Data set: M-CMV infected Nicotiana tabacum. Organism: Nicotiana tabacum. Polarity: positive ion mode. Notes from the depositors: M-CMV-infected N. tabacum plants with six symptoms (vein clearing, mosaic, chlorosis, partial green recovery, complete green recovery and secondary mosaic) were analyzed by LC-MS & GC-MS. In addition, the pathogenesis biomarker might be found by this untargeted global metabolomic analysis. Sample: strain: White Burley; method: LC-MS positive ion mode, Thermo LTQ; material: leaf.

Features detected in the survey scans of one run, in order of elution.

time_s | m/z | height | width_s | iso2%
315 | 647.1 | 8.5e5 | 1 | -
315 | 669.5 | 3.1e5 | 2 | -
315 | 322.5 | 1.6e5 | 2 | -
315 | 668.7 | 1.4e5 | 2 | -
315 | 330.2 | 1.1e5 | 2 | -
315 | 377.3 | 8.4e4 | 2 | 26
315 | 323.4 | 3.9e5 | 2 | -
315 | 296.3 | 1.7e5 | 2 | -
315 | 235.2 | 1.0e5 | 2 | -
315 | 294.1 | 9.4e4 | 1 | -
315 | 729.5 | 9.4e4 | 2 | 19
316 | 340.2 | 6.3e5 | 2 | -
316 | 701.5 | 3.3e5 | 2 | 8
316 | 478.2 | 1.0e5 | 2 | -
316 | 345.4 | 1.9e5 | 3 | -
316 | 696.4 | 1.5e5 | 2 | -
316 | 671.6 | 1.3e5 | 2 | -
316 | 339.5 | 1.2e5 | 4 | -
317 | 249.3 | 1.3e5 | 2 | -
317 | 338.4 | 2.3e5 | 4 | -
318 | 360.1 | 1.3e6 | 2 | 5
318 | 365.3 | 3.7e5 | 2 | 8
318 | 707.0 | 1.0e5 | 1 | -
319 | 287.3 | 2.2e5 | 2 | -
319 | 255.3 | 1.5e5 | 2 | -
319 | 327.3 | 9.2e4 | 2 | -
319 | 573.7 | 1.0e6 | 2 | -
319 | 580.1 | 2.7e5 | 3 | -
319 | 294.4 | 1.2e5 | 3 | -
319 | 312.1 | 8.5e4 | 2 | -
319 | 277.4 | 8.4e4 | 2 | -
320 | 279.1 | 4.8e6 | 3 | 2
320 | 301.3 | 7.9e5 | 3 | -
320 | 573.0 | 5.1e5 | 3 | -
320 | 293.2 | 1.9e5 | 2 | -
320 | 509.5 | 1.8e5 | 2 | -
320 | 571.9 | 1.1e5 | 3 | -
320 | 504.2 | 1.1e5 | 1 | -
320 | 578.1 | 8.8e4 | 3 | -
320 | 297.1 | 7.8e4 | 4 | -
320 | 289.3 | 2.4e5 | 2 | -
320 | 271.3 | 1.8e5 | 2 | -
320 | 324.1 | 1.6e5 | 2 | -
320 | 288.3 | 1.2e5 | 4 | -
320 | 329.4 | 1.1e5 | 2 | -
320 | 95.4 | 9.2e4 | 6 | -
321 | 399.3 | 1.6e5 | 2 | -
322 | 86.8 | 4.2e5 | 72 | -
322 | 554.7 | 7.7e4 | 2 | -
324 | 699.6 | 7.2e5 | 2 | -
324 | 694.2 | 4.0e5 | 2 | -
324 | 310.3 | 8.1e4 | 2 | -
324 | 559.0 | 1.3e5 | 1 | -
324 | 904.2 | 1.2e5 | 3 | -
324 | 762.3 | 8.9e4 | 2 | 28
325 | 289.3 | 5.2e6 | 2 | 3
325 | 635.1 | 2.8e6 | 2 | 6
325 | 271.4 | 1.8e6 | 2 | 5
325 | 329.4 | 1.3e6 | 2 | 3
325 | 559.6 | 5.3e5 | 2 | 12
325 | 303.3 | 4.7e5 | 2 | -
325 | 577.5 | 2.4e5 | 2 | -
325 | 576.7 | 2.4e5 | 2 | -
325 | 633.9 | 1.8e5 | 2 | -
325 | 324.1 | 3.9e6 | 2 | 4
325 | 323.5 | 1.0e6 | 2 | -
325 | 306.2 | 6.4e5 | 2 | -
325 | 397.1 | 1.0e5 | 2 | -
326 | 304.2 | 1.4e6 | 1 | -
326 | 309.3 | 1.5e5 | 2 | -
326 | 287.0 | 1.1e5 | 3 | -
327 | 537.5 | 2.2e5 | 2 | 9
327 | 532.3 | 1.2e5 | 3 | 7
328 | 268.1 | 1.0e5 | 1 | -
328 | 701.6 | 1.2e5 | 2 | -
329 | 96.1 | 3.0e5 | 8 | -
329 | 316.2 | 1.4e5 | 2 | -
329 | 635.3 | 1.9e6 | 1 | 12
329 | 322.3 | 1.1e5 | 2 | -
329 | 289.3 | 2.9e6 | 2 | 3
329 | 306.2 | 1.6e6 | 2 | 3
329 | 271.3 | 1.4e6 | 2 | 3
329 | 329.4 | 9.9e5 | 2 | 3
329 | 305.6 | 6.6e5 | 2 | -
329 | 559.5 | 4.9e5 | 2 | -
329 | 303.4 | 1.8e5 | 2 | -
329 | 325.1 | 1.3e5 | 2 | -
329 | 628.9 | 9.5e4 | 3 | -
330 | 520.5 | 1.6e5 | 2 | -
330 | 542.6 | 9.8e4 | 2 | -
331 | 787.7 | 6.8e5 | 9 | 14
331 | 654.1 | 1.4e5 | 1 | -
331 | 809.1 | 7.8e4 | 3 | -
331 | 379.3 | 2.1e5 | 2 | -
332 | 324.3 | 1.1e5 | 2 | -
333 | 520.5 | 1.5e5 | 2 | -
337 | 332.2 | 1.7e5 | 2 | 8
337 | 650.6 | 1.5e5 | 13 | 17
337 | 835.8 | 1.0e6 | 2 | -
337 | 809.8 | 6.5e5 | 8 | 14
337 | 790.6 | 9.4e4 | 3 | -
337 | 308.0 | 8.7e4 | 2 | -
337 | 849.8 | 7.7e4 | 3 | -
337 | 496.5 | 2.4e5 | 2 | -
337 | 518.5 | 1.9e5 | 2 | -
338 | 813.2 | 1.4e5 | 4 | -
338 | 372.3 | 8.1e4 | 2 | -
339 | 444.2 | 2.2e5 | 3 | 6
340 | 536.2 | 1.8e5 | 2 | -
340 | 537.2 | 1.1e5 | 2 | -
341 | 538.2 | 8.1e4 | 2 | 16
341 | 412.3 | 1.8e5 | 2 | 5
342 | 813.8 | 1.1e6 | 10 | -
343 | 96.1 | 2.1e5 | 8 | -
344 | 306.1 | 5.5e5 | 2 | -
344 | 256.4 | 1.9e5 | 2 | 4
344 | 289.4 | 1.1e5 | 3 | -
344 | 271.3 | 7.9e4 | 5 | -
344 | 95.8 | 1.1e5 | 3 | -
346 | 282.4 | 1.6e5 | 2 | -
346 | 878.8 | 1.1e5 | 10 | -
346 | 698.4 | 1.0e5 | 9 | -
346 | 331.3 | 8.7e4 | 2 | -
347 | 348.2 | 2.0e6 | 1 | 4
347 | 683.0 | 1.1e6 | 1 | 7
347 | 353.4 | 7.3e5 | 2 | -
350 | 903.8 | 8.7e4 | 25 | -
353 | 96.0 | 2.7e5 | 11 | -
354 | 876.8 | 1.2e5 | 9 | -
356 | 568.6 | 1.3e5 | 2 | 10
356 | 813.1 | 1.2e5 | 7 | -
356 | 599.4 | 1.1e5 | 2 | 14
357 | 86.4 | 9.1e4 | 3 | -
358 | 837.9 | 8.8e5 | 2 | 17
358 | 835.8 | 5.5e5 | 2 | -
358 | 898.9 | 7.9e4 | 2 | -
358 | 284.5 | 1.5e5 | 2 | -
359 | 815.8 | 5.8e5 | 13 | 15
360 | 413.5 | 9.2e4 | 2 | 11
360 | 391.2 | 3.9e5 | 2 | 6
361 | 823.8 | 1.7e5 | 9 | -
361 | 388.1 | 1.4e5 | 2 | -
361 | 738.3 | 3.0e5 | 2 | -
362 | 376.3 | 2.2e6 | 2 | 5
362 | 739.1 | 1.7e6 | 2 | -
362 | 381.5 | 6.1e5 | 2 | 4
362 | 359.3 | 1.1e5 | 2 | -
362 | 824.9 | 1.1e5 | 9 | -
365 | 593.6 | 8.9e4 | 2 | 12
365 | 801.8 | 4.4e5 | 10 | -
365 | 650.5 | 2.0e5 | 8 | 13
366 | 854.3 | 7.8e4 | 9 | 20
366 | 412.0 | 5.5e5 | 3 | 4
367 | 395.3 | 5.6e6 | 2 | 4
367 | 811.2 | 2.6e6 | 2 | 16
367 | 417.5 | 3.1e5 | 3 | 6
367 | 804.7 | 5.9e6 | 3 | -
367 | 394.7 | 9.3e5 | 2 | -
367 | 810.3 | 4.2e5 | 2 | -
367 | 826.9 | 1.5e5 | 2 | -
367 | 809.2 | 1.4e5 | 4 | -
367 | 826.0 | 8.2e4 | 3 | -
368 | 802.8 | 2.9e5 | 8 | -
368 | 409.8 | 9.0e4 | 4 | -
368 | 610.2 | 1.7e5 | 3 | -
368 | 612.3 | 8.1e4 | 3 | 28
369 | 589.5 | 2.5e5 | 3 | 10
369 | 904.7 | 9.0e4 | 41 | -
369 | 814.7 | 7.4e4 | 8 | -
369 | 699.7 | 1.5e5 | 9 | -
370 | 903.8 | 8.9e4 | 7 | -
372 | 622.5 | 2.6e5 | 8 | -
373 | 913.5 | 7.5e4 | 10 | -
373 | 931.8 | 2.5e5 | 3 | 20
373 | 926.5 | 2.1e5 | 3 | -
374 | 700.6 | 3.0e5 | 10 | 17
374 | 912.5 | 1.3e5 | 9 | -
374 | 854.9 | 8.5e4 | 8 | -
375 | 790.5 | 9.1e4 | 11 | -
375 | 852.8 | 8.1e4 | 6 | -
375 | 764.5 | 1.2e5 | 2 | 20
376 | 160.9 | 1.2e5 | 15 | -
376 | 854.0 | 8.3e4 | 10 | -
377 | 648.5 | 1.5e5 | 4 | -
377 | 904.3 | 1.5e5 | 11 | -
377 | 788.5 | 1.0e5 | 16 | -
379 | 205.1 | 8.4e4 | 11 | -
379 | 198.9 | 1.3e5 | 16 | -
381 | 96.7 | 3.0e6 | 16 | -
382 | 105.8 | 8.7e4 | 22 | -
382 | 96.1 | 1.0e6 | 9 | -
383 | 180.1 | 9.8e4 | 31 | -
384 | 304.1 | 1.3e5 | 28 | -
384 | 97.8 | 1.2e5 | 14 | -
384 | 195.8 | 3.3e5 | 17 | -
384 | 84.0 | 7.4e4 | 5 | -
384 | 95.6 | 3.5e5 | 5 | -
384 | 93.0 | 1.0e5 | 13 | -
384 | 198.0 | 1.0e5 | 38 | -
385 | 195.2 | 8.7e4 | 18 | -
